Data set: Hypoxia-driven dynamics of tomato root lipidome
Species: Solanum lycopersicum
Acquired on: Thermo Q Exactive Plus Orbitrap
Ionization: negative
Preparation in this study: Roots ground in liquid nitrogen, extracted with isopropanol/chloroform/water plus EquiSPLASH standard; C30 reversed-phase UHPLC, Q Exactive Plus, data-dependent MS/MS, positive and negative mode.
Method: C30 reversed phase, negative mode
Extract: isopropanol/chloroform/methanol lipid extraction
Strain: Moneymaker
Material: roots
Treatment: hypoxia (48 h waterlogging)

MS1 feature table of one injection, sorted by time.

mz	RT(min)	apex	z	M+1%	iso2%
100.9245	37.43	8.7e4	-	-	-
100.9322	37.54	5.2e5	-	-	-
113.0238	37.54	2.0e5	-	-	-
112.9459	37.56	2.4e5	-	-	-
112.9803	37.60	2.6e5	-	-	-
113.0225	37.60	2.5e5	-	-	-
112.9449	37.60	2.3e5	-	-	-
112.9458	37.66	2.3e5	-	-	-
113.0220	37.70	1.9e5	-	-	-
100.9322	37.71	5.4e5	-	-	-
113.0235	37.72	2.7e5	-	-	-
161.8930	37.75	6.1e4	-	-	-
112.9446	37.79	2.2e5	-	-	-
113.0228	37.82	2.8e5	-	-	-
100.9245	37.82	9.7e4	-	-	-
112.9974	37.82	7.4e4	-	-	-
112.9728	37.82	6.1e4	-	-	-
117.9350	37.84	3.0e5	-	-	-
112.9459	37.87	2.2e5	-	-	-
112.9907	37.90	6.2e4	-	-	-
112.9446	37.91	2.1e5	-	-	-
112.9804	37.96	2.5e5	-	-	-
112.9453	37.97	2.3e5	-	-	-
112.9883	38.00	2.6e5	-	-	-
103.0386	38.00	1.9e5	-	-	-
100.9447	38.00	1.4e5	-	-	-
100.9322	38.06	5.4e5	-	-	-
112.9804	38.06	2.5e5	-	-	-
138.0184	38.10	1.8e5	-	-	-
158.9899	38.13	9.2e4	-	-	-
520.9100	38.16	2.0e5	-	-	-
113.0238	38.18	2.0e5	-	-	-
119.1064	38.18	1.0e5	-	-	-
100.9322	38.21	5.2e5	-	-	-
113.0214	38.22	1.0e5	-	-	-
113.0230	38.24	2.7e5	-	-	-
112.9804	38.26	2.5e5	-	-	-
231.9313	38.34	5.7e5	-	-	-
160.8916	38.36	1.8e5	-	-	-
159.8928	38.36	1.5e5	-	-	-
198.9410	38.36	1.3e5	-	-	-
189.8882	38.36	9.3e4	-	-	-
200.9394	38.36	8.1e4	-	-	-
249.9779	38.36	7.8e4	-	-	-
233.9303	38.39	4.8e5	-	-	-
234.9291	38.39	4.6e5	-	-	-
230.9313	38.39	4.0e5	-	-	-
238.9319	38.39	3.0e5	-	-	-
232.9296	38.39	2.8e5	-	-	-
235.9307	38.39	2.5e5	-	-	-
162.8924	38.39	2.3e5	-	-	-
113.0234	38.39	2.3e5	-	-	-
204.9398	38.39	2.0e5	-	-	-
114.9884	38.39	1.9e5	-	-	-
202.9390	38.39	1.6e5	-	-	-
201.9402	38.39	1.4e5	-	-	-
156.8938	38.39	1.4e5	-	-	-
452.9229	38.39	1.3e5	-	-	-
158.8921	38.39	9.2e4	-	-	-
161.8930	38.39	8.6e4	-	-	-
164.8944	38.39	8.4e4	-	-	-
206.9419	38.39	8.3e4	-	-	-
203.9403	38.39	8.0e4	-	-	-
128.9583	38.42	4.6e5	-	-	-
131.9143	38.42	3.6e5	1	11	-
260.9162	38.42	3.4e5	-	-	-
328.9038	38.42	1.9e5	-	-	-
264.9345	38.42	1.3e5	-	-	-
329.9015	38.42	1.1e5	-	-	-
127.0364	38.42	9.9e4	-	-	-
196.9463	38.42	9.4e4	-	-	-
397.8890	38.42	8.7e4	-	-	-
396.8912	38.42	8.0e4	-	-	-
332.9221	38.42	7.9e4	-	-	-
157.0107	38.42	7.5e4	-	-	-
100.9245	38.44	5.1e5	1	6	-
261.9141	38.44	4.3e5	-	-	-
118.9351	38.44	1.7e5	-	-	-
125.9275	38.44	1.6e5	-	-	-
101.9227	38.44	1.5e5	-	-	-
134.9205	38.44	1.5e5	-	-	-
262.9117	38.44	1.3e5	-	-	-
343.9951	38.44	1.0e5	-	-	-
235.0847	38.44	9.9e4	-	-	-
160.9900	38.44	9.0e4	-	-	-
116.9687	38.44	8.2e4	-	-	-
128.9273	38.44	6.8e4	-	-	-
117.9177	38.47	4.0e5	-	-	-
176.9124	38.47	1.8e5	-	-	-
161.9175	38.47	1.3e5	1	16	-
116.9315	38.47	9.8e4	-	-	-
115.9150	38.47	9.4e4	-	-	-
226.9624	38.47	8.2e4	-	-	-
116.9671	38.47	7.3e4	-	-	-
116.9306	38.47	6.9e4	-	-	-
115.9405	38.47	6.2e4	-	-	-
274.8958	38.50	4.0e5	-	-	-
156.9800	38.50	4.0e5	-	-	-
312.8364	38.50	3.4e5	1	21	-
228.9054	38.50	3.2e5	-	-	-
